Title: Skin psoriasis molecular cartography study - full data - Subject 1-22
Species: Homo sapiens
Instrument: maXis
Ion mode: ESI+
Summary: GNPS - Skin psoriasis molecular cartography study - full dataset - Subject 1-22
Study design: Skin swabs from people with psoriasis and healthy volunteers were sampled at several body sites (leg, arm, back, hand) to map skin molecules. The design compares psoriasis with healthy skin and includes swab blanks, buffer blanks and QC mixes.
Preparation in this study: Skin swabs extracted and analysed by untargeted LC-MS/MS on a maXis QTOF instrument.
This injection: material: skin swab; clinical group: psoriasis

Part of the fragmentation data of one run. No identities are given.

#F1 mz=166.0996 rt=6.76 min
{"ions": {"124.0814": 158, "148.0845": 146, "150.0632": 164, "166.0983": 1000}}

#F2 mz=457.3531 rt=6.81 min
{"ions": {"95.0881": 833, "125.0951": 445, "139.0382": 522, "144.0965": 222, "146.0522": 567, "167.1098": 500, "177.1178": 534, "185.1134": 500, "191.1058": 800, "239.1436": 445, "270.2494": 934, "277.1844": 522, "281.2700": 211, "289.2510": 534, "300.2573": 422, "339.1178": 489, "339.3083": 445, "342.2704": 567, "411.3084": 367, "413.3335": 333, "423.3099": 555, "439.3257": 311, "441.3188": 934, "455.2011": 389, "455.3085": 1000, "455.3601": 922}}

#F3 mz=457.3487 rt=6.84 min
{"ions": {"103.0577": 195, "109.0690": 232, "172.0929": 53, "185.1334": 131, "189.1651": 125, "199.1015": 168, "203.1483": 216, "215.1244": 96, "249.1870": 155, "259.1816": 85, "260.2102": 160, "273.0781": 85, "279.2865": 123, "311.0550": 37, "377.3401": 91, "395.3166": 171, "424.2995": 141, "424.3635": 120, "439.3943": 107, "442.2827": 189, "455.3297": 88, "457.3511": 1000}}

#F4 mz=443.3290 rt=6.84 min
{"ions": {"155.1465": 590, "164.1154": 672, "230.0367": 754, "231.0806": 476, "243.2041": 672, "251.0778": 1000, "277.1414": 787, "337.2919": 672, "353.2885": 656, "361.3172": 623, "367.2821": 459, "409.3214": 738, "425.3114": 607, "441.2050": 869, "441.3211": 607, "441.7278": 312}}

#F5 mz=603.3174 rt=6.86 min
{"ions": {"99.0806": 23, "103.0393": 31, "116.0793": 19, "117.0908": 19, "118.0852": 27, "121.1060": 43, "131.0582": 25, "133.0657": 28, "133.0878": 48, "175.1381": 26, "177.1065": 19, "185.0927": 24, "198.1939": 18, "212.0796": 29, "227.1456": 24, "239.0895": 25, "240.1689": 18, "241.1484": 17, "253.0435": 37, "255.1572": 32, "263.1814": 19, "271.0923": 23, "277.1244": 21, "279.2318": 21, "297.2703": 17, "308.7024": 30, "355.2320": 21, "392.2898": 21, "437.3463": 17, "439.3510": 18, "471.2690": 21, "483.3646": 47, "524.4312": 43, "564.0101": 29, "583.4376": 19, "603.3146": 1000}}

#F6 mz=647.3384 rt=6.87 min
{"ions": {"99.0820": 53, "117.0901": 65, "119.0814": 25, "124.0860": 34, "131.0685": 39, "132.0717": 33, "133.0830": 89, "150.0682": 22, "161.1196": 21, "175.0963": 24, "175.1300": 53, "177.1063": 49, "178.1156": 29, "179.1268": 42, "184.0709": 71, "207.1456": 27, "230.1925": 21, "233.1758": 59, "243.2193": 25, "257.1571": 24, "269.1535": 24, "292.1652": 23, "328.2058": 21, "436.3279": 29, "440.3188": 23, "458.3382": 24, "489.9827": 35, "527.3926": 97, "529.9661": 24, "567.4139": 22, "626.4292": 31, "629.4431": 34, "644.5929": 22, "645.3000": 21, "645.4225": 24, "647.3440": 1000}}

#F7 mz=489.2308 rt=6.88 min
{"ions": {"105.0670": 565, "119.0499": 535, "120.0465": 143, "163.0952": 198, "163.1126": 149, "174.0982": 100, "179.1116": 128, "191.1722": 137, "193.1697": 64, "201.0910": 122, "203.1038": 137, "211.1111": 73, "218.0835": 188, "249.1135": 192, "263.0873": 128, "314.2583": 119, "334.2846": 173, "336.0234": 149, "359.2669": 182, "369.1679": 70, "403.2847": 167, "415.1579": 125, "422.3632": 152, "449.2168": 115, "470.3016": 119, "473.3843": 119, "487.3566": 1000, "489.2262": 289}}

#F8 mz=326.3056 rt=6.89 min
{"ions": {"80.9481": 56, "97.1023": 113, "138.1314": 84, "147.1213": 91, "163.1457": 71, "249.2557": 74, "262.0037": 59, "264.8668": 67, "309.2347": 66, "309.2782": 86, "310.2323": 81, "326.3019": 1000}}

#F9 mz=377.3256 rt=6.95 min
{"ions": {"89.0613": 45, "133.0855": 526, "135.0906": 91, "141.1601": 74, "174.1006": 54, "177.1122": 514, "183.2162": 110, "188.1136": 76, "195.1243": 688, "196.1280": 43, "210.0617": 110, "255.1301": 77, "271.2733": 36, "273.1950": 94, "375.2332": 39, "375.2812": 28, "377.3217": 1000}}

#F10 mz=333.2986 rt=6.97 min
{"ions": {"89.0568": 585, "133.0839": 565, "147.1243": 161, "151.0968": 908, "152.0909": 209, "207.0309": 140, "313.2865": 192, "331.3163": 127, "333.2941": 1000}}

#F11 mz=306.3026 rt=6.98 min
{"ions": {"107.0682": 681, "183.2109": 213, "245.1061": 149, "268.2339": 60, "289.2738": 1000, "290.2741": 430}}

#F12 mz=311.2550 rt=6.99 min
{"ions": {"95.0159": 17, "111.1153": 24, "122.0718": 21, "167.1424": 16, "207.1747": 19, "238.2226": 14, "251.2764": 14, "255.2256": 12, "267.1288": 9, "270.9440": 17, "308.9787": 7, "311.2547": 1000}}

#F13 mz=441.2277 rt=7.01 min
{"ions": {"135.0793": 160, "151.0975": 245, "193.0757": 138, "213.1425": 215, "253.1599": 144, "255.2083": 77, "257.1573": 126, "322.9661": 126, "340.3109": 120, "355.2116": 107, "357.2341": 132, "361.3407": 221, "364.3065": 218, "367.8519": 52, "389.2614": 215, "397.2592": 98, "439.2911": 89, "441.2273": 1000}}

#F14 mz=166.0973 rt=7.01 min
{"ions": {"124.0876": 219, "125.0809": 42, "149.0450": 95, "166.0939": 1000}}

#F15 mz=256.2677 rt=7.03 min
{"ions": {"135.1158": 128, "196.1285": 99, "211.1138": 76, "256.2650": 1000}}

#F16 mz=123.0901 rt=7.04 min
{"ions": {"95.0856": 242, "123.0925": 1000}}

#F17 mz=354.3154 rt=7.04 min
{"ions": {"97.0480": 96, "111.1161": 136, "127.0939": 58, "130.9842": 76, "131.0890": 110, "145.1120": 80, "147.0826": 69, "168.0336": 59, "191.1405": 75, "193.1176": 58, "193.1902": 57, "245.2332": 42, "291.2617": 52, "294.2604": 58, "295.2807": 48, "299.2251": 68, "301.1217": 46, "301.2547": 44, "312.0251": 48, "313.1742": 42, "313.2941": 232, "314.3038": 40, "315.2964": 87, "331.3011": 1000, "332.3037": 251, "332.3358": 46, "333.3112": 64, "337.3068": 40, "343.2251": 53, "349.3170": 136, "352.3357": 47, "352.3931": 62, "354.3188": 720}}

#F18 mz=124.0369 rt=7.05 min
{"ions": {"124.0381": 371, "124.0876": 1000, "124.5272": 20}}

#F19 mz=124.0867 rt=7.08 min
{"ions": {"124.0360": 199, "124.0862": 1000}}

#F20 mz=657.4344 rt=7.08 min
{"ions": {"99.0796": 292, "113.0614": 251, "117.0925": 1000, "124.0823": 493, "127.0756": 251, "133.0884": 247, "149.0924": 260, "164.1016": 354, "171.0818": 260, "175.1183": 242, "185.0956": 350, "189.0921": 224, "197.1030": 233, "197.1268": 273, "199.1074": 265, "210.1255": 453, "211.1039": 247, "224.0904": 327, "237.0876": 381, "253.1552": 233, "307.1862": 238, "327.2251": 233, "333.2104": 229, "335.1839": 238, "358.1940": 242, "369.2228": 269, "393.2096": 323, "421.3069": 251, "433.3036": 430, "441.3544": 305, "445.2543": 229, "451.3137": 292, "469.3287": 354, "561.4241": 238, "611.4567": 260, "657.4337": 251}}

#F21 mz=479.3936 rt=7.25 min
{"ions": {"89.0603": 269, "107.0723": 109, "113.1337": 62, "133.0890": 220, "141.1223": 81, "177.1148": 345, "177.2062": 130, "197.2203": 148, "199.2314": 129, "207.1018": 50, "221.1337": 138, "239.1478": 62, "242.2567": 53, "252.0550": 93, "262.1050": 65, "265.1612": 71, "283.1756": 708, "284.1782": 177, "285.2762": 328, "330.3113": 93, "335.3064": 65, "355.2028": 86, "423.8340": 80, "443.3500": 38, "447.3098": 71, "453.1980": 77, "461.3526": 70, "476.2467": 38, "477.2997": 56, "477.3476": 47, "479.3985": 1000}}

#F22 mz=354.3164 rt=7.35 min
{"ions": {"77.0056": 65, "95.0116": 66, "109.0617": 42, "111.0621": 43, "111.1202": 39, "113.0256": 42, "117.0743": 89, "118.0695": 48, "131.0849": 95, "135.0800": 41, "145.1094": 40, "147.0829": 98, "171.0627": 40, "195.2038": 42, "239.1951": 45, "275.0618": 45, "295.2832": 68, "311.2762": 49, "313.2897": 178, "314.2868": 57, "314.9956": 48, "331.3006": 944, "332.3028": 223, "337.2481": 42, "349.3083": 130, "354.3206": 1000}}

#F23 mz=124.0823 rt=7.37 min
{"ions": {"107.0653": 1000}}

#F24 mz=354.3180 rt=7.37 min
{"ions": {"113.0776": 45, "117.0735": 85, "127.0964": 51, "131.0890": 55, "181.1934": 42, "252.0893": 42, "313.2931": 165, "314.2952": 55, "331.2998": 1000, "332.3076": 333, "349.3221": 77, "350.3125": 80, "354.3179": 666}}

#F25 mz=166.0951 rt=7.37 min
{"ions": {"124.0843": 276, "125.1228": 36, "126.0662": 70, "149.0712": 107, "166.0978": 1000}}

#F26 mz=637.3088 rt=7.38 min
{"ions": {"87.0435": 57, "99.0426": 37, "113.0582": 37, "115.0713": 26, "117.0902": 80, "161.1262": 27, "174.1401": 55, "175.1261": 28, "177.1125": 65, "185.1132": 25, "190.1678": 31, "243.1669": 37, "260.9964": 38, "267.1681": 29, "295.1097": 25, "295.1873": 27, "325.1922": 34, "327.1919": 27, "328.2693": 28, "333.1591": 29, "337.0245": 129, "338.0255": 34, "373.2973": 27, "393.0895": 165, "394.0927": 48, "407.2964": 52, "469.1165": 45, "470.1225": 29, "525.1794": 103, "526.1934": 76, "534.3885": 28, "581.2401": 267, "582.2407": 187, "583.2595": 89, "634.3640": 31, "637.3071": 1000}}

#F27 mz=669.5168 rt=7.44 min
{"ions": {"89.0588": 1000, "95.0818": 168, "97.0997": 161, "117.0909": 367, "133.0850": 728, "135.0963": 187, "155.0971": 166, "169.1923": 135, "175.0951": 192, "175.1361": 258, "177.1122": 270, "191.1138": 147, "191.1451": 121, "204.1576": 178, "211.0939": 130, "221.1385": 282, "225.2588": 152, "239.1500": 121, "259.1676": 126, "267.1844": 145, "283.1811": 137, "283.2632": 325, "285.1709": 142, "292.2206": 168, "299.2925": 268, "331.2760": 128, "343.3199": 431, "365.1355": 156, "381.3347": 126, "439.3429": 161, "493.3393": 192, "538.3409": 159, "625.4948": 130, "667.4563": 213, "667.6009": 154, "669.5070": 912}}

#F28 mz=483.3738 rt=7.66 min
{"ions": {"89.0528": 92, "91.0508": 132, "97.1019": 95, "109.0996": 117, "123.0755": 66, "125.0950": 35, "127.9370": 31, "176.1187": 84, "183.0537": 112, "189.1161": 205, "213.1117": 62, "227.1380": 189, "239.2379": 51, "248.0622": 44, "326.0576": 95, "331.2141": 121, "337.2889": 105, "339.2764": 94, "341.2599": 97, "402.2777": 68, "405.3776": 62, "425.2046": 35, "441.3414": 75, "450.4472": 31, "463.4196": 40, "467.3644": 62, "480.3333": 99, "481.3164": 29, "481.3622": 540, "483.3675": 1000}}

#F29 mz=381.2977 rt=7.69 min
{"ions": {"179.0692": 611, "191.1840": 1000, "193.1174": 444, "252.1231": 722}}

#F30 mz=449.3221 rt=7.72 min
{"ions": {"136.0643": 633, "138.1011": 767, "169.0343": 667, "194.1251": 1000, "227.0305": 800, "229.1610": 867, "267.0799": 550, "283.0699": 633, "303.2725": 900, "338.1965": 833, "343.2588": 850, "387.3300": 883, "402.2921": 617, "407.1769": 450, "429.3387": 567, "447.3424": 967, "447.3821": 483}}
